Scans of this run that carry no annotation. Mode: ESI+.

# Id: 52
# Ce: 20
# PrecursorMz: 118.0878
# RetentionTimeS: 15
118.088  100%

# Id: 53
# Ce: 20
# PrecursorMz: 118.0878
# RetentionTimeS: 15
118.086  100%

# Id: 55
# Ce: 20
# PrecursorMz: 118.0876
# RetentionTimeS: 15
118.089  100%

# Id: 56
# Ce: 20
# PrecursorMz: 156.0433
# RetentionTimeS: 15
112.060  100%

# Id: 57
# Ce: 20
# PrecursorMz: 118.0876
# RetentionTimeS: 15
118.090  100%

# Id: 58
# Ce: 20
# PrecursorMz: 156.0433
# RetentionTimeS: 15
142.077  100%

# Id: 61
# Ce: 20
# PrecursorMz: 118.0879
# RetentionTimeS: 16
118.089  100%

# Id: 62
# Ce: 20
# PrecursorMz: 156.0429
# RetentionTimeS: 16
112.053  100%; 112.061  39%; 128.063  33%

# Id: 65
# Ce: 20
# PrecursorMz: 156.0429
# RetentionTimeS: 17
142.078  100%; 152.061  76%

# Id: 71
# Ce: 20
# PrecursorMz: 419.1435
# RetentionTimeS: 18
110.110  16%; 113.062  26%; 117.076  16%; 120.072  20%; 121.070  27%; 130.075  15%; 138.092  14%; 142.080  19%; 163.032  15%; 182.068  13%;
192.115  29%; 213.095  34%; 231.109  16%; 386.130  100%

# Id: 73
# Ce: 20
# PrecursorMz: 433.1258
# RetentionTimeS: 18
115.053  90%; 171.101  90%; 313.044  100%

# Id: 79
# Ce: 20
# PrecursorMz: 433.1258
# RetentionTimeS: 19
137.058  43%; 192.061  43%; 216.979  43%; 300.085  43%; 346.070  43%; 433.121  100%

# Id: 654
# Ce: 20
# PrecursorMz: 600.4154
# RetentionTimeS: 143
107.087  21%; 119.083  17%; 119.089  25%; 121.104  42%; 131.090  15%; 132.089  30%; 133.100  28%; 135.083  18%; 145.070  26%; 145.094  14%;
145.104  18%; 157.104  25%; 159.122  32%; 159.872  27%; 167.106  44%; 171.112  20%; 175.111  20%; 183.122  17%; 185.141  19%; 189.133  26%;
193.103  34%; 195.122  29%; 211.151  19%; 221.123  16%; 221.149  30%; 233.130  33%; 233.148  100%; 234.142  21%; 237.169  14%; 239.143  43%;
260.157  14%; 265.198  31%; 270.195  14%; 275.187  18%; 336.246  18%; 383.262  62%

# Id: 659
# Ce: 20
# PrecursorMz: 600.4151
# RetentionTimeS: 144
105.070  42%; 106.067  75%; 107.089  41%; 117.074  41%; 133.103  67%; 135.122  45%; 145.105  100%; 147.078  32%; 147.117  34%; 149.096  44%;
149.140  39%; 157.102  87%; 159.112  71%; 159.121  54%; 167.104  39%; 169.106  90%; 171.118  66%; 173.097  34%; 173.124  33%; 173.134  31%;
187.145  76%; 191.146  40%; 197.139  36%; 199.150  39%; 211.151  35%; 213.090  32%; 221.157  48%; 224.150  33%; 225.161  45%; 227.138  35%;
233.147  41%; 255.177  65%; 304.179  32%; 353.245  57%; 365.249  45%; 412.274  32%

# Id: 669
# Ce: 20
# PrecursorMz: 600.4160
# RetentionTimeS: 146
107.084  45%; 107.090  42%; 117.096  37%; 119.087  94%; 121.099  75%; 123.080  41%; 133.100  92%; 145.105  65%; 146.106  36%; 147.118  86%;
147.125  96%; 157.096  49%; 157.103  53%; 158.101  92%; 159.114  54%; 163.120  41%; 167.107  81%; 169.104  60%; 171.112  52%; 171.120  41%;
173.137  64%; 181.118  37%; 183.117  37%; 184.118  37%; 185.132  46%; 189.131  39%; 191.144  39%; 199.159  41%; 221.134  49%; 221.157  100%;
222.155  60%; 223.145  70%; 239.179  41%; 255.174  96%; 255.186  49%; 281.193  36%

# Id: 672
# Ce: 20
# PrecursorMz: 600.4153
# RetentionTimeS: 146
107.083  30%; 117.067  33%; 119.086  76%; 121.104  51%; 133.102  100%; 135.120  34%; 143.086  45%; 145.067  42%; 145.102  57%; 147.120  36%;
155.107  30%; 156.094  40%; 157.098  38%; 157.106  38%; 159.117  80%; 161.093  36%; 163.122  40%; 167.110  55%; 171.115  37%; 173.134  54%;
175.115  40%; 185.133  77%; 197.133  57%; 199.146  46%; 209.134  41%; 211.146  32%; 213.135  66%; 221.136  44%; 221.153  58%; 233.162  58%;
235.142  90%; 237.161  42%; 249.169  39%; 253.154  38%; 255.181  54%; 359.185  71%

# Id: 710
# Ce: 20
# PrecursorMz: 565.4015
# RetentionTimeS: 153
105.076  12%; 121.072  10%; 121.098  34%; 122.112  11%; 125.063  12%; 131.088  14%; 133.099  17%; 135.127  8%; 145.101  15%; 147.120  21%;
149.091  14%; 151.070  14%; 155.075  9%; 161.100  10%; 163.111  28%; 171.122  9%; 175.149  12%; 177.131  13%; 181.104  10%; 184.077  100%;
195.125  12%; 197.131  15%; 199.153  11%; 201.169  11%; 211.146  10%; 212.157  12%; 221.162  39%; 223.147  11%; 233.130  10%; 261.158  9%;
266.191  9%; 269.159  14%; 275.141  10%; 278.198  18%; 284.177  10%; 352.203  17%

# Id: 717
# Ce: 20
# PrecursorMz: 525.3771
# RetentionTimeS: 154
103.054  6%; 103.077  6%; 109.101  8%; 110.108  14%; 121.066  46%; 122.107  5%; 123.108  32%; 123.120  20%; 125.093  5%; 135.115  6%;
137.131  19%; 149.061  100%; 152.068  5%; 153.017  7%; 153.046  56%; 153.056  65%; 165.050  6%; 173.142  7%; 180.100  6%; 181.084  47%;
181.092  95%; 182.077  11%; 182.089  16%; 199.093  21%; 200.095  13%; 200.109  6%; 207.065  6%; 211.100  11%; 267.276  11%; 268.282  6%;
269.113  11%; 273.205  9%; 273.263  10%; 291.272  42%; 292.269  5%; 506.405  7%

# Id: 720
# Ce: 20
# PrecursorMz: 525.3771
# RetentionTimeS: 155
109.105  6%; 115.058  9%; 119.049  6%; 121.058  15%; 121.066  20%; 131.047  7%; 131.053  3%; 136.087  7%; 148.121  6%; 149.061  100%;
149.139  3%; 153.043  5%; 153.055  26%; 153.062  11%; 166.059  3%; 179.175  17%; 180.099  6%; 181.056  4%; 181.065  4%; 181.091  89%;
182.081  11%; 182.093  5%; 199.090  16%; 199.102  13%; 200.098  3%; 227.216  3%; 252.795  4%; 273.268  3%; 274.262  3%; 291.271  13%;
292.285  5%; 335.179  6%; 405.293  6%

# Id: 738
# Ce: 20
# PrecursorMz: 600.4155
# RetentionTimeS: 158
105.069  41%; 109.101  18%; 119.087  35%; 131.093  19%; 132.088  27%; 133.097  30%; 133.107  22%; 145.099  35%; 147.080  20%; 151.077  20%;
155.083  47%; 157.100  36%; 159.116  51%; 163.111  20%; 165.088  37%; 167.098  100%; 167.113  23%; 171.121  30%; 173.098  29%; 178.094  33%;
181.100  21%; 183.117  38%; 197.135  30%; 199.151  19%; 211.151  47%; 221.143  38%; 221.161  44%; 233.152  22%; 237.169  19%; 250.174  18%;
256.162  20%; 277.188  38%; 287.194  22%; 343.221  27%; 365.239  21%; 567.361  19%

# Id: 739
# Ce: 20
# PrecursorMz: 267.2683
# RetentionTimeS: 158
111.112  83%; 137.135  83%; 154.079  100%

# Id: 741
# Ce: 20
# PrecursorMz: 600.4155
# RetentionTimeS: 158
107.088  62%; 109.101  29%; 117.063  92%; 119.088  32%; 121.097  56%; 121.106  53%; 123.084  63%; 123.120  30%; 125.090  58%; 133.102  38%;
137.104  39%; 145.104  85%; 147.081  70%; 157.096  100%; 159.115  67%; 165.095  33%; 170.113  40%; 173.132  78%; 175.113  33%; 175.150  32%;
183.122  51%; 193.105  29%; 197.126  33%; 199.151  48%; 207.127  55%; 209.132  39%; 209.155  77%; 211.154  32%; 221.161  55%; 233.148  94%;
237.169  32%; 265.198  42%; 271.172  33%; 299.197  49%; 365.256  31%; 583.403  46%

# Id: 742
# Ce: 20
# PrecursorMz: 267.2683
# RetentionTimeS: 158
106.975  59%; 109.102  100%; 151.112  69%; 235.107  62%

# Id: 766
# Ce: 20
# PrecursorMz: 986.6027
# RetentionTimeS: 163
121.101  7%; 135.121  8%; 161.137  12%; 173.111  28%; 187.138  6%; 188.158  13%; 241.195  7%; 243.122  11%; 257.192  9%; 259.204  19%;
261.221  9%; 266.143  16%; 268.165  6%; 269.173  12%; 275.203  23%; 276.206  8%; 301.214  6%; 317.174  6%; 335.262  66%; 335.391  21%;
336.265  15%; 349.259  30%; 503.342  18%; 504.346  9%; 529.373  33%; 529.407  22%; 569.410  35%; 593.445  7%; 594.470  8%; 609.452  37%;
610.476  11%; 611.464  100%; 612.441  6%; 612.468  31%; 629.446  6%; 986.606  7%

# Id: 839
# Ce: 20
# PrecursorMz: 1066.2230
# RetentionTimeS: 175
276.159  19%; 282.183  11%; 360.161  40%; 383.209  21%; 388.150  100%; 389.163  40%; 432.263  20%; 443.254  14%; 487.229  42%; 488.217  11%;
489.277  41%; 490.268  22%; 490.285  10%; 556.242  40%; 557.242  11%; 589.319  24%; 643.333  11%; 669.310  20%; 669.358  16%; 675.327  11%;
675.354  42%; 676.379  34%; 683.288  16%; 687.330  13%; 758.394  81%; 759.363  21%; 760.373  15%; 774.420  38%; 774.445  16%; 873.473  32%;
923.514  11%; 986.601  11%; 1015.472  12%; 1016.522  14%; 1017.481  19%; 1056.597  23%

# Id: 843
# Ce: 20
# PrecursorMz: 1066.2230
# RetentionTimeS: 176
342.155  28%; 344.189  23%; 360.165  25%; 380.180  17%; 388.157  90%; 432.258  31%; 487.214  43%; 487.244  57%; 488.236  26%; 489.273  78%;
556.237  50%; 556.273  35%; 557.233  29%; 669.321  100%; 670.334  23%; 675.368  83%; 676.351  25%; 687.326  17%; 739.356  19%; 758.357  94%;
759.356  18%; 760.368  26%; 774.440  69%; 775.429  71%; 793.448  18%; 835.472  20%; 873.490  59%; 944.460  37%; 945.429  22%; 981.577  20%;
986.574  25%; 987.594  18%; 1000.018  29%; 1001.090  57%; 1016.482  30%; 1026.785  19%

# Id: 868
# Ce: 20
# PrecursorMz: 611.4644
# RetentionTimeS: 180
107.086  60%; 119.090  100%; 120.092  50%; 129.077  24%; 131.090  18%; 135.121  31%; 142.069  29%; 145.103  32%; 146.110  47%; 147.923  23%;
161.132  80%; 167.092  19%; 171.121  58%; 173.142  20%; 174.135  18%; 181.108  35%; 187.110  26%; 215.184  47%; 218.165  18%; 231.172  19%;
260.216  26%; 276.205  38%; 281.186  18%; 295.243  40%; 297.200  38%; 309.194  20%; 329.111  21%; 353.233  27%; 353.285  22%; 415.334  29%;
439.288  40%; 519.548  67%; 535.417  18%; 537.422  52%; 537.439  27%; 593.466  21%

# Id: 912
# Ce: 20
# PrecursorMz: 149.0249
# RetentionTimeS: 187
117.105  100%

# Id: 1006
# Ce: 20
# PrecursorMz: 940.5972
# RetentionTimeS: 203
109.099  6%; 133.097  7%; 163.063  6%; 163.154  14%; 201.161  6%; 221.227  5%; 227.154  7%; 247.213  23%; 261.226  8%; 287.251  6%;
300.138  19%; 319.230  12%; 319.249  6%; 321.241  46%; 321.253  18%; 323.257  10%; 333.242  5%; 335.247  25%; 335.264  58%; 337.268  13%;
338.270  7%; 352.084  9%; 355.271  5%; 405.304  7%; 449.308  5%; 556.285  10%; 581.446  21%; 582.444  5%; 582.477  5%; 599.466  100%;
600.468  43%; 629.132  8%; 629.225  33%; 630.221  16%; 631.214  7%; 631.239  8%

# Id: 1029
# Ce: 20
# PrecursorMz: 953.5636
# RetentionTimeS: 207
556.198  47%; 557.197  25%; 558.192  13%; 569.199  5%; 570.206  4%; 612.204  5%; 629.223  100%; 630.226  61%; 631.226  28%; 675.265  6%;
908.527  4%; 953.557  40%

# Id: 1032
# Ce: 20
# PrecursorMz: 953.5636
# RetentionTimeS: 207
556.175  14%; 556.204  26%; 557.200  21%; 558.194  12%; 569.213  4%; 629.133  3%; 629.225  100%; 630.225  65%; 631.182  5%; 631.226  22%;
675.262  6%; 676.278  3%

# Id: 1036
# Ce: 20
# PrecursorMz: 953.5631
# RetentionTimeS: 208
107.083  6%; 137.127  5%; 139.108  7%; 145.044  4%; 161.130  4%; 173.137  6%; 243.215  6%; 261.216  8%; 261.227  7%; 333.250  6%;
335.215  4%; 335.257  75%; 336.264  14%; 337.273  22%; 503.359  4%; 546.661  4%; 556.194  54%; 557.176  12%; 557.199  27%; 558.193  14%;
569.195  8%; 595.463  19%; 595.493  6%; 596.477  6%; 613.490  68%; 614.485  18%; 629.200  29%; 629.223  100%; 630.189  12%; 630.231  64%;
631.205  12%; 631.235  18%; 675.256  6%; 675.279  8%; 676.265  8%; 953.558  56%

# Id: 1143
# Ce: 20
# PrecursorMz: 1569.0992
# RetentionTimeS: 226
259.206  3%; 261.222  5%; 333.244  8%; 335.257  41%; 336.260  12%; 337.271  11%; 338.272  3%; 595.472  18%; 596.475  10%; 613.479  100%;
614.484  57%; 615.486  14%; 775.525  3%; 792.560  68%; 793.563  49%; 794.565  14%

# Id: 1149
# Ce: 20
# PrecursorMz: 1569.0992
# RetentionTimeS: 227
259.207  3%; 261.218  5%; 333.241  8%; 335.257  44%; 336.260  12%; 337.274  11%; 595.471  16%; 596.477  8%; 613.480  100%; 614.484  58%;
615.489  12%; 792.560  68%; 793.562  47%; 794.567  14%

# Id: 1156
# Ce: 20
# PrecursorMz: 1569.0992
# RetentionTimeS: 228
333.244  6%; 335.259  38%; 336.258  11%; 337.272  11%; 595.471  16%; 596.475  8%; 613.482  100%; 614.484  62%; 615.490  13%; 792.560  74%;
793.563  53%; 794.567  16%

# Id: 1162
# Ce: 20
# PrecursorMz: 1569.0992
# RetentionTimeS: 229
261.217  4%; 333.244  6%; 335.257  34%; 336.260  7%; 337.260  6%; 337.276  4%; 595.474  10%; 596.481  10%; 613.480  85%; 614.484  49%;
615.484  9%; 615.503  4%; 792.483  4%; 792.560  100%; 793.568  64%; 794.552  21%; 794.587  7%

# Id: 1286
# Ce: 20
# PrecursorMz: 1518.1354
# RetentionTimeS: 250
184.076  27%; 758.569  28%; 759.572  17%; 760.567  6%; 1516.133  100%; 1518.141  97%

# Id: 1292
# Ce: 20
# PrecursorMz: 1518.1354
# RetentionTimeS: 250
184.073  22%; 758.567  30%; 759.569  20%; 760.547  5%; 760.578  3%; 1516.127  100%; 1518.134  97%

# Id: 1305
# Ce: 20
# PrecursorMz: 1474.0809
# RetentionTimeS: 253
184.074  13%; 758.565  100%; 759.571  36%; 760.576  3%; 1474.074  10%

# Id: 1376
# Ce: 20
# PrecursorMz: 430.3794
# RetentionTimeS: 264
107.085  3%; 136.090  14%; 137.090  5%; 137.098  10%; 163.111  5%; 164.085  30%; 165.024  3%; 165.080  19%; 165.093  100%; 166.091  8%;
166.100  3%; 177.094  8%; 205.122  17%; 430.381  37%

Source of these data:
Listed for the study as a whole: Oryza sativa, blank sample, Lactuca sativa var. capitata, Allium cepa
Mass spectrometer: Waters Xevo G2 Q-Tof
Sample: tissue: leaf, stem; growth med: soil (promix and vermiculite); organism: Helianthus annuus
Dataset: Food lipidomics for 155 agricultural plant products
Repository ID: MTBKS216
